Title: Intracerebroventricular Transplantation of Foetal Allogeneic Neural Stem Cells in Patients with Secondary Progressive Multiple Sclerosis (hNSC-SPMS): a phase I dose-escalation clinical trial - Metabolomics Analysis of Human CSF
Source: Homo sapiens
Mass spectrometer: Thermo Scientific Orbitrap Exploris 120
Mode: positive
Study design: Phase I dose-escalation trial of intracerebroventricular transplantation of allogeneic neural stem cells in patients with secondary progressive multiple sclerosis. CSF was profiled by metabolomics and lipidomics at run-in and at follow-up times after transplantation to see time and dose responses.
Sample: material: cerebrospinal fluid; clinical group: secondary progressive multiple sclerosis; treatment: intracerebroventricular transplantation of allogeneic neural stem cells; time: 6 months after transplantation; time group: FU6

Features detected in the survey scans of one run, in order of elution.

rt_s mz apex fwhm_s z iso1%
111 283.1878 1.1e5 3 - -
111 90.5070 4.4e5 9 - -
111 115.0755 1.5e5 1 - -
111 344.2149 8.3e4 13 - -
111 363.2379 3.6e5 1 - -
111 385.2198 3.2e5 1 - -
111 269.1723 3.1e5 1 - -
111 797.0546 2.0e5 1 - -
111 112.5196 1.7e5 3 - -
111 114.9643 1.6e5 8 - -
111 117.9597 1.2e5 13 - -
111 156.1019 9.8e4 2 - -
111 141.0911 9.7e4 5 - -
111 185.0808 9.5e4 11 - -
111 213.1418 6.5e5 2 - -
111 90.0071 2.8e5 11 - -
111 93.5040 2.2e5 7 - -
111 194.9750 1.9e5 14 - -
111 124.0394 1.2e5 75 - -
111 84.0809 9.3e4 6 - -
111 155.0703 8.0e4 4 - -
111 157.9885 6.9e4 8 - -
112 192.9762 2.4e5 31 - -
112 209.1285 1.6e5 2 - -
112 104.5072 1.3e5 6 - -
112 243.1200 1.2e5 2 - -
112 169.1223 1.0e5 8 - -
112 184.4854 9.3e4 6 - -
112 757.3033 9.0e4 3 - -
112 155.1066 8.3e4 11 - -
112 115.0391 6.2e4 5 - -
112 102.5094 3.5e5 7 - -
112 345.2272 1.6e5 1 - -
112 862.4761 1.5e5 2 - -
112 188.0005 7.0e4 8 - -
112 115.9643 3.0e5 9 - -
112 257.1680 1.8e5 2 - -
112 172.0055 1.5e5 8 - -
112 110.0602 9.5e4 1 - -
112 687.8828 8.4e4 3 - -
112 287.9802 7.8e4 7 - -
113 321.1309 2.4e5 1 - -
113 859.4752 1.9e5 2 - -
113 764.2011 1.7e5 2 - -
113 966.3866 1.3e5 3 - -
113 838.2152 1.2e5 3 - -
113 98.0162 1.1e5 6 - -
113 169.0859 1.1e5 5 - -
113 859.3503 1.0e5 4 - -
113 171.9847 1.0e5 7 - -
113 318.8867 9.0e4 9 - -
113 76.0393 8.3e4 4 - -
113 456.1683 5.5e4 3 - -
113 111.9685 2.8e5 9 - -
113 859.6004 1.9e5 2 - -
113 862.6017 1.3e5 2 - -
113 158.9861 1.3e5 11 - -
113 167.9985 1.3e5 11 - -
113 766.9801 1.2e5 4 3 102
113 745.0803 1.0e5 2 - -
113 267.1955 8.8e4 79 - -
113 486.1132 7.8e4 3 - -
113 234.1320 6.7e4 7 - -
113 595.1560 5.6e4 13 - -
113 288.2170 4.4e5 1 - -
113 102.0341 3.6e5 8 - -
113 94.0452 2.4e5 10 - -
113 764.0903 1.7e5 3 - -
113 862.8517 1.6e5 2 - -
113 115.0157 1.6e5 8 - -
113 194.1153 1.4e5 2 - -
113 764.3122 1.4e5 2 - -
113 862.7268 1.4e5 4 - -
113 766.8688 1.3e5 2 3 131
113 959.3271 9.9e4 3 - -
113 352.0727 8.4e4 2 - -
113 764.4237 8.1e4 2 - -
113 283.1151 7.9e4 2 - -
113 209.1154 7.3e4 4 - -
113 166.0862 5.5e4 5 - -
113 170.0964 2.0e5 85 - -
113 103.5078 1.7e5 6 - -
113 267.0427 1.4e5 3 - -
113 90.0054 1.3e5 11 - -
113 172.1332 1.2e5 5 - -
113 116.0151 1.1e5 7 - -
113 281.1722 1.1e5 3 - -
113 165.0910 9.5e4 3 - -
113 95.5019 8.9e4 6 - -
113 241.1799 6.0e4 1 - -
113 959.2135 5.4e4 2 - -
114 110.5188 3.9e5 11 - -
114 485.1128 1.7e5 10 - -
114 767.0921 1.5e5 4 - -
114 132.5313 1.3e5 12 - -
114 112.9670 1.0e5 12 - -
114 859.7263 1.0e5 3 - -
114 561.1285 9.4e4 10 - -
114 217.1798 7.7e4 3 - -
114 251.2006 6.5e4 13 - -
114 153.0910 6.3e4 9 - -
114 173.0301 6.3e4 2 - -
114 213.9829 5.2e4 1 - -
114 215.1254 4.7e5 1 - -
114 426.2182 4.4e5 20 - -
114 152.9949 2.5e5 13 - -
114 112.5197 1.8e5 5 - -
114 328.9155 1.5e5 6 - -
114 119.5230 1.5e5 9 - -
114 114.9672 1.1e5 11 - -
114 265.1045 9.9e4 3 - -
114 146.0811 7.9e4 9 - -
114 251.1254 7.9e4 9 - -
114 196.0168 7.0e4 12 - -
114 225.1122 6.7e4 4 - -
114 140.9958 6.3e4 7 - -
114 253.1411 5.2e4 2 - -
114 305.8994 4.8e4 2 - -
114 273.1673 3.7e5 1 - -
114 111.5193 2.7e5 12 - -
114 195.9934 2.4e5 11 - -
114 287.8888 1.7e5 6 - -
114 269.1384 1.2e5 75 - -
114 109.5243 1.1e5 13 - -
114 251.1853 1.1e5 1 - -
114 594.1584 9.2e4 10 - -
114 311.1465 8.3e4 4 - -
114 173.0806 5.7e4 3 - -
114 107.5176 5.5e4 2 - -
114 123.0554 5.4e4 2 - -
114 157.0859 5.0e4 4 - -
114 213.1597 3.1e5 1 - -
114 273.0969 1.4e5 83 - -
114 521.1361 7.5e4 18 - -
114 211.1314 7.4e4 1 - -
114 89.0109 7.0e4 2 - -
114 537.1499 6.8e4 12 - -
115 98.0138 4.8e5 66 - -
115 554.1762 2.8e5 15 - -
115 137.1325 2.0e5 2 - -
115 175.0342 1.6e5 3 - -
115 445.2773 1.4e5 2 - -
115 862.9779 1.3e5 4 - -
115 155.9914 1.2e5 14 - -
115 153.1274 1.1e5 2 - -
115 556.1730 8.4e4 10 - -
115 181.1222 4.4e4 2 - -
115 325.1626 4.4e4 2 - -
115 111.5220 3.8e5 10 - -
115 441.2461 3.5e5 1 1 22
115 89.0084 2.9e5 17 - -
115 156.9906 2.6e5 11 - -
115 119.0138 2.3e5 14 - -
115 135.1169 9.5e4 2 - -
115 259.1539 8.2e4 10 - -
115 285.2050 6.3e4 3 - -
115 121.9580 5.4e4 4 - -
115 255.1228 5.1e4 3 - -
115 114.0173 2.6e5 8 - -
115 113.0169 2.4e5 12 - -
115 94.5024 1.4e5 7 - -
115 702.2144 1.2e5 2 - -
115 239.1616 1.2e5 2 - -
115 213.1485 7.5e4 3 - -
115 173.9816 6.7e4 5 - -
115 293.1361 6.4e4 6 - -
115 539.1459 6.0e4 2 - -
115 75.0998 5.1e4 3 - -
115 449.2942 4.6e4 2 - -
115 265.1412 4.4e4 1 - -
116 628.1952 4.9e5 12 1 47
116 265.9598 2.5e5 1 - -
116 555.1765 1.3e5 14 - -
116 327.2167 1.1e5 1 - -
116 291.1954 1.0e5 2 - -
116 209.0129 5.9e4 6 - -
116 209.1536 5.8e4 1 - -
116 195.1016 5.4e4 3 - -
116 610.1842 5.3e4 2 - -
116 110.5206 5.7e5 12 - -
116 267.1566 2.5e5 2 - -
116 153.0546 2.4e5 2 - -
116 367.2092 2.2e5 2 - -
116 127.1119 1.1e5 4 - -
116 227.1642 9.4e4 2 - -
116 279.2319 6.5e4 14 - -
116 151.0753 5.7e4 6 - -
116 125.5356 5.2e4 2 - -
116 345.2272 3.6e5 1 - -
116 131.5336 3.3e5 12 - -
116 225.0429 1.2e5 1 - -
116 110.0602 7.8e4 3 - -
116 145.1223 6.6e4 3 - -
116 224.9885 5.8e4 12 - -
116 313.1626 5.6e4 2 - -
116 341.2686 5.1e4 2 - -
116 180.9898 4.5e5 3 - -
116 223.9884 4.1e5 21 - -
116 302.0200 2.8e5 1 - -
116 199.1692 2.4e5 2 - -
